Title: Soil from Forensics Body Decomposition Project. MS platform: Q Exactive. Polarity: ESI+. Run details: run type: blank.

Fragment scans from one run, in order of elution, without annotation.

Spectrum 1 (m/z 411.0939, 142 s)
mz,intensity
84.0818,6
103.8997,1
110.0724,2
129.1036,3
189.0172,2
301.1456,9
360.8705,2
411.0932,100

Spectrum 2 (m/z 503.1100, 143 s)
mz,intensity
84.0821,7
86.0975,4
89.0610,3
91.0578,30
129.1036,6
149.0450,15
167.0578,55
168.0569,5
239.0985,10
281.0510,12
283.0348,8
299.0614,100
300.0622,27
301.0648,10
344.9822,18
359.0341,10
415.0361,12
419.0008,4

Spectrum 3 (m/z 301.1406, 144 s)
mz,intensity
84.0822,12
84.9609,6
89.0610,15
116.9663,27
133.0874,5
183.0004,5
183.0130,23
197.0304,5
237.9098,5
255.0948,16
256.0948,16
257.0860,76
263.9836,11
278.1114,13
279.1111,13
280.1020,100
289.0554,5
301.1399,85

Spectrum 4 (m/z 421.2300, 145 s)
mz,intensity
80.9494,3
84.0454,4
84.0819,9
86.0977,14
110.0723,6
134.0790,4
146.9816,39
199.1268,4
203.0474,15
221.0584,6
321.1435,39
321.2653,4
341.7815,4
377.3403,4
421.2338,100

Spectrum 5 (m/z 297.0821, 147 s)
mz,intensity
84.9611,10
87.0454,10
89.0610,4
91.0580,24
225.0431,12
232.9317,9
250.9416,4
251.1215,3
256.9101,3
266.9985,23
268.0029,9
274.9193,4
281.0233,4
281.0559,27
282.0563,9
283.0297,100
284.0301,28
285.0332,11

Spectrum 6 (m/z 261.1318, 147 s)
mz,intensity
81.0711,2
84.9611,6
86.0614,6
104.0538,1
120.0809,27
149.0247,2
187.1246,1
204.1403,1
215.1200,2
219.1006,1
233.1310,2
237.9123,7
238.9333,17
239.9769,1
244.0954,3
251.1198,1
256.9398,16
261.1343,100

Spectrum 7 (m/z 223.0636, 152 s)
mz,intensity
93.0714,10
113.9640,15
119.0493,15
137.9657,7
141.9589,11
149.0234,18
155.9747,34
156.9843,12
159.9713,13
165.0543,11
174.9953,7
176.9831,17
177.9562,26
178.1253,10
199.9967,28
200.9753,32
207.0350,9
223.0634,100

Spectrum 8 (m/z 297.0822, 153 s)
mz,intensity
84.9611,6
87.0446,11
91.0588,23
159.9708,4
225.0428,12
232.9323,10
233.1080,3
250.9429,11
251.1204,4
256.9111,4
265.0247,7
266.9985,22
268.0045,8
281.0559,26
282.0556,3
283.0299,100
284.0309,28
285.0337,10

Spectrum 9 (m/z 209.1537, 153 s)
mz,intensity
84.9611,3
86.0615,3
86.0979,2
87.0455,2
95.0870,2
105.0339,3
107.0858,2
109.1027,2
135.0807,2
149.0597,7
153.0933,2
177.0547,3
186.9659,3
192.1048,3
200.9187,5
203.9386,6
205.9877,2
209.1535,100

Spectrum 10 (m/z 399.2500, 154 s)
mz,intensity
83.0869,21
84.0821,22
86.0977,10
89.0608,10
98.9855,8
101.0611,7
101.0975,28
110.0730,8
111.0456,8
129.0556,8
129.1040,13
143.0118,11
147.0666,11
199.0729,100
264.8773,7
296.2985,9
299.1620,37
371.0546,7

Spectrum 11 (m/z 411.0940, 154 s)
mz,intensity
75.9498,1
84.0457,2
84.0821,7
86.0977,3
91.9774,2
115.0763,1
136.0773,2
301.1444,4
355.2291,2
411.0935,100

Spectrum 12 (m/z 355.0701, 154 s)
mz,intensity
84.0820,2
89.0608,3
91.0578,100
92.0576,3
161.0977,3
249.1880,6
268.9822,14
269.9824,2
284.9810,4
285.0091,60
286.0143,19
287.0117,6
303.0193,12
308.9059,2
355.0693,52

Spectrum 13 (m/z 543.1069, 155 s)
mz,intensity
84.0813,20
86.0976,12
89.0608,3
92.1065,2
110.0725,3
129.1041,13
227.0424,4
301.0626,6
303.0629,6
518.5252,3
533.7982,3
543.1105,100

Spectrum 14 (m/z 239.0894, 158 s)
mz,intensity
84.9611,13
89.0602,94
95.0870,8
105.0350,14
109.1028,14
133.0859,40
137.0979,7
163.0755,15
193.9501,8
194.9435,57
195.1243,9
195.1410,15
212.9572,7
215.9673,8
217.9594,52
225.0463,9
233.1103,7
239.0887,100

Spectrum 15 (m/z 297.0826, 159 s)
mz,intensity
83.0866,3
84.9609,6
87.0446,12
91.0579,20
114.9624,3
225.0458,9
232.9281,13
239.0896,3
250.9426,7
251.1190,3
266.9988,27
268.0029,7
281.0560,24
282.0544,6
283.0017,6
283.0298,100
284.0305,31
285.0330,9

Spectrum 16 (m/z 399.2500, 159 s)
mz,intensity
81.0570,6
83.0869,42
84.0821,29
86.0977,8
89.0608,8
101.0608,13
101.0976,42
111.0457,9
115.0882,6
129.0558,11
129.1038,7
143.0122,26
147.0664,10
179.9037,6
199.0728,100
299.1609,44
353.0445,7

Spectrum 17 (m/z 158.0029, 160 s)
mz,intensity
78.9976,10
88.9689,9
90.9481,10
97.0080,36
102.0917,5
105.9351,3
106.9922,48
107.9507,8
108.9584,3
113.9639,12
115.0868,3
125.0026,100
125.9611,11
128.9508,44
131.9743,6
135.9453,25
146.9612,29
153.9558,16

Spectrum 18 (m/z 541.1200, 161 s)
mz,intensity
84.0821,11
86.0978,9
91.0587,11
129.1040,11
167.0576,13
169.0549,10
223.0635,22
224.0676,11
225.0452,9
225.0623,12
226.0451,7
227.0441,7
299.0669,19
300.0616,27
301.0587,58
302.0595,29
303.0576,22
541.1202,100

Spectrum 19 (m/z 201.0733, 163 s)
mz,intensity
81.0713,8
94.0418,35
95.0870,6
97.0081,8
112.1124,15
114.0566,6
116.1450,5
128.9525,16
129.1403,23
130.0081,7
137.9869,9
138.9861,8
146.9612,14
148.0190,9
155.9768,6
158.0269,6
177.9588,7
201.0731,100

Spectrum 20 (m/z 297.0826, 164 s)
mz,intensity
84.9610,8
87.0455,11
89.0610,4
91.0580,24
159.9713,4
167.0550,4
225.0460,9
232.9278,18
250.9421,12
256.9094,3
266.9986,29
268.0038,10
274.9201,4
281.0507,30
282.0563,4
283.0298,100
284.0307,28
285.0334,11

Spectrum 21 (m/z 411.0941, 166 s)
mz,intensity
84.0822,6
87.0453,1
102.0567,2
129.1033,3
136.0774,2
152.0356,2
189.0171,1
301.1440,3
355.2303,2
388.8648,2
389.8281,2
406.8794,2
411.0934,100

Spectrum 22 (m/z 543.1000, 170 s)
mz,intensity
84.0456,6
84.0820,20
86.0978,17
89.0610,4
102.0556,5
102.0679,3
110.0729,3
120.0821,3
129.1037,13
136.0769,5
199.1424,3
301.0634,5
302.0630,4
478.3211,3
481.0448,4
543.1075,100

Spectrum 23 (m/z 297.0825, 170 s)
mz,intensity
81.0709,7
84.9610,8
87.0445,16
91.0579,25
114.9628,3
161.0624,4
204.9350,4
225.0466,16
232.9321,13
250.9422,8
265.0208,7
266.9986,31
268.0024,4
281.0557,32
282.0546,7
283.0297,100
284.0303,32
285.0318,14

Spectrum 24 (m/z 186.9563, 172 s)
mz,intensity
84.9602,32
88.0220,56
90.9482,44
105.9351,51
114.9713,21
118.9428,21
123.0821,18
123.9454,63
128.9508,56
135.9470,30
136.9537,20
137.9866,26
146.9612,44
153.0928,30
153.9579,26
163.9400,100
165.9818,53
181.9507,74

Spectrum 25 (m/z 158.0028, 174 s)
mz,intensity
78.9976,8
88.9689,9
90.9482,10
97.0080,35
102.0917,5
105.9351,3
106.9922,46
107.9507,8
108.9585,2
113.9639,10
115.0869,3
125.0026,100
125.9611,11
128.9508,46
131.9743,4
135.9453,24
146.9612,30
153.9558,17

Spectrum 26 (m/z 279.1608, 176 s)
mz,intensity
80.9491,3
84.9613,5
87.0458,3
149.0256,100
150.0289,9
200.9219,4
218.9331,3
219.0611,5
228.9166,5
233.1059,8
251.1212,9
256.9124,4
257.0914,8
274.9240,3
279.1625,5

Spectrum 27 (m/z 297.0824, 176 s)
mz,intensity
84.9611,10
87.0447,15
91.0577,21
114.9624,5
167.0552,4
204.9356,3
225.0463,8
232.9276,19
250.9383,14
256.9118,3
266.9986,30
268.0009,6
281.0554,28
282.0555,8
283.0017,6
283.0296,100
284.0302,35
285.0298,14

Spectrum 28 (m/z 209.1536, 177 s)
mz,intensity
84.9604,3
86.0613,2
105.0339,3
107.0871,2
121.0665,2
149.0598,7
150.0655,3
151.0405,2
153.0929,2
177.0572,3
186.9680,5
187.0307,2
191.0731,2
192.1016,4
200.9186,4
203.9383,6
205.9909,2
209.1534,100

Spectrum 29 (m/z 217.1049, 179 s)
mz,intensity
111.0445,4
122.0196,5
129.0563,2
149.0141,2
155.0724,6
157.0280,1
172.9442,3
172.9563,4
173.0807,5
176.9352,2
190.9559,3
190.9687,1
193.9506,2
194.9434,29
195.9436,4
203.1429,4
212.9561,4
217.1047,100

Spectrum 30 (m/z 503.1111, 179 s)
mz,intensity
84.0821,5
86.0977,9
91.0579,31
110.0725,5
129.1038,9
149.0468,21
167.0553,56
239.0981,11
281.0554,7
283.0341,5
299.0610,100
300.0617,32
301.0652,15
344.9757,24
345.9832,10
359.0329,9
415.0450,9
419.0020,9
